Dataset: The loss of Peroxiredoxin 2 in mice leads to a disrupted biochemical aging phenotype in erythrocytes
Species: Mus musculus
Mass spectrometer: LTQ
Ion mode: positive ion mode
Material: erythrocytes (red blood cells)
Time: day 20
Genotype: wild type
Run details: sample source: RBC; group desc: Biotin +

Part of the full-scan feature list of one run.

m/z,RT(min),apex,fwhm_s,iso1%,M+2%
371.3,4.92,1.4e4,7,-,-
524.2,4.92,1.1e4,3,-,-
267.2,4.93,4.0e4,4,-,-
262.1,4.93,3.4e4,4,-,-
261.2,4.93,3.1e4,4,-,-
637.7,4.93,2.5e4,2,-,-
660.6,4.93,2.0e4,3,-,-
661.4,4.93,1.6e4,2,-,-
834.4,4.93,1.2e4,4,-,-
488.3,4.93,1.1e4,5,-,-
304.3,4.94,8.1e4,2,-,-
498.2,4.94,7.2e4,2,34,-
332.1,4.94,6.0e4,2,-,-
503.3,4.94,6.0e4,4,-,-
333.1,4.94,3.4e4,2,-,-
710.9,4.94,2.2e4,2,-,-
347.4,4.94,2.0e4,2,-,-
636.5,4.94,1.7e4,2,-,-
372.3,4.94,1.0e4,8,-,-
542.2,4.94,8.1e4,2,29,12
288.3,4.94,7.0e4,2,-,-
547.4,4.94,6.8e4,3,37,-
331.1,4.94,5.0e4,3,-,-
586.3,4.94,5.0e4,2,-,-
403.2,4.94,4.7e4,2,-,-
410.7,4.94,4.7e4,2,-,-
404.1,4.94,3.5e4,2,-,-
408.5,4.94,2.8e4,3,-,-
792.5,4.94,1.3e4,2,-,-
803.9,4.94,1.3e4,4,-,-
377.3,4.95,6.5e4,2,-,-
356.1,4.95,6.3e4,2,-,-
591.4,4.95,5.7e4,2,-,-
423.2,4.95,2.9e4,6,-,-
630.3,4.95,2.5e4,3,-,-
635.4,4.95,2.2e4,5,-,-
616.4,4.95,2.0e4,2,-,-
379.2,4.95,1.5e4,6,-,-
422.2,4.95,1.4e4,4,-,-
679.8,4.95,1.3e4,3,-,-
